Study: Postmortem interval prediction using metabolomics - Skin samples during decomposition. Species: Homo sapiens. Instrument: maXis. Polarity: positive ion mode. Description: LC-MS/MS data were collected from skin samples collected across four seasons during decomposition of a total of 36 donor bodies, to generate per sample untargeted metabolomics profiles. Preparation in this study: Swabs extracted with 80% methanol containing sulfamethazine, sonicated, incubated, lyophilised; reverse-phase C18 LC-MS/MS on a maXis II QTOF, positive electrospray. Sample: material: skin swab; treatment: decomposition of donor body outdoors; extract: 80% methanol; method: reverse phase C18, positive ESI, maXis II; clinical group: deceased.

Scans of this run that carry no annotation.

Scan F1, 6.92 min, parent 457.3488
mz: [457.3449,455.3460,455.2720,454.3976,438.3369,437.3324,383.3340,371.1921,326.0956,261.1217,247.1664,240.1581,233.1505,229.1584,218.1210,217.1645,215.1364,209.1594,208.1763,207.1774,207.1575,201.1651,193.1455,192.0866,177.1184,175.0834,112.0928,93.0776]
h: [100,17,2,2,4,6,3,2,2,3,5,2,4,3,3,2,2,2,3,4,3,2,2,2,2,3,3,3]

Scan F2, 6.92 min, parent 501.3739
mz: [501.3759,499.3487,499.1568,489.2887,454.3243,443.3337,431.2447,419.2758,375.1726,369.1780,337.1766,332.2397,325.2834,295.2470,285.2347,265.2551,255.0714,253.1473,240.1221,220.2646,220.1160,219.1940,207.0587,184.1001,177.0890,175.1322,160.1400,111.0834]
h: [100,5,2,1,2,2,2,2,3,2,2,2,2,2,3,2,2,1,3,2,2,2,2,2,2,2,2,2]

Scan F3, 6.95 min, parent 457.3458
mz: [457.3499,455.3578,455.2882,451.2239,434.1449,400.3017,383.2064,377.1046,332.1323,319.2436,316.2382,299.2096,297.2283,285.2235,279.2167,274.2117,259.1102,236.2431,221.2240,221.1888,221.0957,217.1238,215.1292,213.1331,207.1756,189.0880,176.1019,137.0560]
h: [100,9,4,2,3,2,3,2,2,2,2,2,2,2,2,2,3,3,2,2,2,2,2,2,2,3,2,3]

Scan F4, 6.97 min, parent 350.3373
mz: [350.3420,348.2928,348.2622,348.2387,334.3027,334.2430,333.3005,333.1406,330.2737,315.2587,309.2754,303.1863,303.1097,296.1401,285.1722,264.2765,264.2458,264.1885,233.1340,226.2261,221.1351,211.1901,165.1284,152.1010,151.0962,150.1286,133.0835,107.0773]
h: [100,17,21,20,31,13,17,15,16,12,13,28,14,13,16,15,13,11,12,25,12,18,18,22,47,16,11,26]

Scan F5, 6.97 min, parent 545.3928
mz: [545.3983,543.5262,543.3663,543.2882,525.3441,515.2775,488.2873,487.2949,431.2414,418.7039,375.1711,337.1024,326.2556,305.1763,301.1855,297.1646,296.1440,293.2139,267.1114,265.1028,263.0327,236.0830,235.1380,227.1112,165.0148,131.0702,111.0793,86.1131]
h: [100,3,6,2,2,2,6,10,2,2,11,6,2,2,2,2,2,2,3,2,3,2,2,2,2,3,2,4]

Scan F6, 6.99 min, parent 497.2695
mz: [497.2732,495.3973,495.3366,495.2677,494.2453,480.4107,479.3987,479.3632,477.3601,458.3304,367.2473,324.2317,321.2019,304.1844,303.1814,298.2300,281.2444,267.1487,230.0898,219.0187,213.1033,198.0770,197.2269,189.1174,174.0179,161.0830,133.0853,99.1165]
h: [100,9,22,9,9,11,22,7,12,7,7,8,10,7,14,7,10,11,7,7,8,10,9,7,7,10,11,8]

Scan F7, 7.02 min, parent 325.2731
mz: [323.2099,323.1609,323.0348,322.8967,315.1230,307.2627,305.2905,289.2124,288.1857,285.2774,285.2442,281.2478,275.1177,267.2255,229.1114,213.1486,211.1784,211.1385,209.1837,195.1405,187.0125,175.1516,171.1684,159.1061,150.1392,125.0924,95.0857]
h: [14,55,42,17,28,100,27,23,39,40,23,46,48,41,41,45,39,25,35,49,36,35,50,31,49,45,53]

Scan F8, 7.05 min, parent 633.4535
mz: [633.4514,631.4375,631.3997,631.2458,630.3802,630.2408,630.1558,617.3569,465.3116,365.1383,340.1105,338.0986,337.1979,337.1043,337.0658,321.1559,319.2354,287.0762,281.2497,273.1330,266.1449,262.1169,261.1100,259.1767,209.0300,207.0929,133.0884,133.0589]
h: [100,3,2,3,2,4,1,1,1,2,1,3,1,7,4,1,1,1,1,2,1,1,3,1,2,1,1,1]

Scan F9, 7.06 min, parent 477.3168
mz: [477.3199,475.3281,461.3533,459.3473,429.3429,339.2194,337.1942,336.2022,335.2202,335.1429,318.2236,277.1252,267.0946,253.1738,250.1541,249.1056,247.1290,245.1050,214.0808,197.1327,197.1068,187.1417,187.0248,185.1059,183.1032,167.0800,166.0217,162.1080]
h: [100,23,10,18,11,9,9,9,95,8,12,9,9,11,9,9,45,9,17,9,11,11,9,10,24,10,10,9]

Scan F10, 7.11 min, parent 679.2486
mz: [677.4845,677.4014,677.2516,676.4607,676.4167,641.5717,549.4164,437.2510,398.1705,395.3387,367.1364,366.1374,365.1321,365.0129,338.1133,338.0685,337.1035,337.0285,335.1766,319.1523,250.0152,215.1800,200.1458,172.0928,171.0606,149.0639,133.0819]
h: [31,12,4,6,3,3,3,3,3,3,5,27,100,4,12,4,63,3,5,3,3,3,3,3,4,3,3]

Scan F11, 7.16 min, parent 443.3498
mz: [441.3134,427.3479,425.3366,404.2202,383.3306,336.2831,295.1908,285.2292,276.1553,275.1688,241.1393,239.1358,237.2254,231.1754,223.0714,220.2071,219.1377,196.1258,177.1112,171.0984,167.1087,161.1348,149.0572,148.0552,137.0648,132.1014,113.0730,102.0575]
h: [100,45,71,26,30,26,38,36,59,41,26,29,36,36,29,26,26,28,31,38,28,35,57,26,30,26,29,49]

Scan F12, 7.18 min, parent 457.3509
mz: [457.3468,455.3864,455.3485,455.3140,440.3866,440.3362,439.3542,421.3412,411.3024,410.3216,331.2220,325.2860,306.2414,281.1359,273.1908,271.0724,249.2508,227.0607,201.0935,191.1458,181.0791,165.0985,162.0683,157.0776,135.1174,123.0879,112.0644,95.0755]
h: [100,7,13,10,4,5,10,4,4,6,3,6,4,3,4,4,4,3,4,4,4,4,4,5,4,3,4,4]

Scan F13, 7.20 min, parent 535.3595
mz: [533.4082,533.3527,533.3208,533.2559,532.3873,337.0723,309.1770,299.1143,298.1396,281.1249,267.1543,266.1495,253.1059,251.1246,251.0977,249.1434,208.1365,208.1100,207.1368,207.0963,179.1278,171.1008,167.1449,165.0862,163.0755,149.1286,144.1006,117.0922]
h: [11,8,8,8,11,7,11,9,43,10,45,12,8,18,11,29,13,8,100,36,7,9,9,17,7,7,7,7]

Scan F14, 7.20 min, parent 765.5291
mz: [765.5253,763.5908,763.4762,640.4348,560.3360,467.3652,450.2839,449.2509,437.3381,437.3068,417.3727,415.2456,409.1559,407.1957,366.1461,365.1289,337.0674,309.1324,307.2494,293.2020,265.1429,259.1523,184.0802,184.0529,172.9527,159.0735,102.0918,91.0570]
h: [100,6,6,4,4,5,4,4,6,8,4,5,5,5,6,5,5,4,6,5,4,4,4,4,4,4,5,5]

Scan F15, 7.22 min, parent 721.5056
mz: [721.5015,719.4634,719.3790,718.5140,718.4576,703.4423,551.3035,447.2219,419.0751,411.2167,409.2396,406.2671,405.7869,405.2674,387.0659,370.2868,365.1155,359.2505,337.1040,328.7137,320.1813,303.2128,281.1312,269.1049,263.1508,241.1884,218.8667,139.0752]
h: [100,4,4,2,4,2,2,2,2,2,2,2,2,2,2,2,2,2,4,2,2,2,3,2,2,2,2,2]

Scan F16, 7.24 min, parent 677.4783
mz: [677.4738,675.4208,674.4820,610.4800,430.2531,407.3226,379.3354,366.1298,365.1379,365.0634,357.1965,349.1932,338.1056,337.1010,319.2328,307.2595,295.1620,294.2022,265.2514,245.1654,240.1570,207.0842,199.1002,191.0389,189.1295,188.9946,184.0698,165.0356]
h: [100,3,2,2,2,2,2,5,29,3,1,3,2,11,2,2,2,2,2,2,2,3,2,2,2,2,2,2]

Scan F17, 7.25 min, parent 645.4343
mz: [645.4432,643.4503,643.3818,629.3991,541.3846,485.3086,473.3338,437.3249,367.1361,366.1514,365.1324,365.0600,351.2183,349.1916,337.0975,335.2037,333.1993,321.2398,251.1904,250.1139,248.1375,247.1359,221.1099,195.0968,192.1249,147.1058,102.0558,99.0813]
h: [29,13,31,10,11,10,35,21,12,24,100,17,11,12,34,27,29,10,13,10,11,25,22,23,11,10,10,14]

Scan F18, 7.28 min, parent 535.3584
mz: [535.3629,533.3768,533.3098,532.3897,495.2626,476.3520,409.2435,354.3033,310.2092,298.1398,281.1091,267.1486,251.1220,249.1393,235.1272,223.0958,211.0942,209.1394,208.1418,208.0995,207.1329,207.0999,173.1160,165.0834,149.1425,124.0535,119.0866,104.1034]
h: [90,18,19,15,16,13,15,11,14,42,17,12,36,24,13,13,13,15,15,15,100,43,16,23,15,12,13,13]

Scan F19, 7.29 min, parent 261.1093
mz: [261.1053,245.2306,212.2341,191.0888,175.1555]
h: [100,10,11,9,9]

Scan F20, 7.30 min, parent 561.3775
mz: [559.4203,559.3878,559.2731,540.4256,501.3615,335.2236,335.1955,331.1896,313.1160,298.1438,281.1143,267.1591,267.1102,265.1461,264.1075,251.1280,249.1438,247.1257,229.0948,215.1686,207.1383,207.0993,193.0618,175.1371,165.0938,163.0725,133.1033,116.0740]
h: [89,100,29,18,28,26,27,15,18,22,26,80,27,28,18,49,83,16,16,17,51,23,16,17,38,27,17,20]

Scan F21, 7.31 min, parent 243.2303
mz: [243.2272,205.1763,201.1832,131.1075,117.0931,89.0589]
h: [100,8,13,18,9,12]

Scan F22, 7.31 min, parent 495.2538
mz: [495.2553,493.3549,493.3232,493.2917,493.2315,493.1888,492.3466,481.2806,480.3796,479.3994,477.3712,476.3015,465.3765,458.3710,439.1880,434.3549,421.3175,341.2016,327.0655,293.1270,283.1815,242.2087,223.1676,219.2191,212.0866,198.0524,189.1181,155.0405]
h: [100,23,25,20,10,11,11,9,10,37,9,7,7,8,13,10,8,7,7,8,15,8,9,8,10,7,10,10]

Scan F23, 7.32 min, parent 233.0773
mz: [233.0751,231.1367,217.1896,133.0984,109.0657]
h: [100,8,7,2,7]

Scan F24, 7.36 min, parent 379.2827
mz: [377.3185,377.2788,376.3409,360.2555,344.3163,337.2625,337.1710,335.1651,333.3072,273.2603,261.0856,248.1856,239.0941,223.1225,195.1358,188.9968,179.0885,177.1693,177.1128,153.1206,135.0426,117.0274,97.0983]
h: [100,83,33,50,40,19,30,50,42,34,44,21,44,44,54,36,43,36,39,50,51,48,29]

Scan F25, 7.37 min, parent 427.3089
mz: [427.3034,425.3589,408.3078,407.3806,407.3189,389.3351,370.2244,355.3066,340.2585,335.1929,313.2050,287.2103,282.2373,269.1814,259.2206,258.1433,241.1331,239.2421,238.1729,233.2111,225.0398,221.2386,221.1639,213.1663,183.1066,177.1655,161.1206,123.0606]
h: [100,5,4,4,4,5,4,5,5,4,7,5,5,4,4,4,5,5,5,5,4,5,7,5,4,4,7,5]

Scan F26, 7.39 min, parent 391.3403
mz: [391.3388,389.3661,389.3315,379.7220,377.3208,372.2731,329.1884,317.2015,261.1903,253.1749,229.1826,196.1330,195.1466,195.1242,189.1125,184.0714,177.1096,175.1469,175.0235,160.1227,133.0893,133.0685,131.0839,128.1597,97.0684,89.0646]
h: [100,18,12,6,9,5,10,19,20,17,18,22,10,34,12,14,26,16,16,18,28,9,24,15,17,20]

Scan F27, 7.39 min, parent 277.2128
mz: [277.2126,261.2071,223.1721,174.9858,159.1060,149.0182,133.0992]
h: [100,13,17,14,12,18,17]

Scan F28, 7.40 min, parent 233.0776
mz: [233.0742,215.1512]
h: [100,10]

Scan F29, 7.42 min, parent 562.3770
mz: [562.3751,560.3322,559.3966,559.3419,501.3631,337.2088,336.2307,335.2157,299.1310,298.1318,268.1597,267.1549,267.0842,252.1302,251.1262,250.1518,249.1483,249.1219,249.0752,233.1739,209.1300,208.1422,207.1356,207.1048,207.0708,165.0898,149.9391,104.1107]
h: [42,3,4,4,6,4,4,28,5,10,14,100,7,5,30,13,63,23,5,4,5,7,44,22,4,9,4,4]

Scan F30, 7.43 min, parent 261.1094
mz: [261.1088,229.0599,175.1360]
h: [100,6,12]
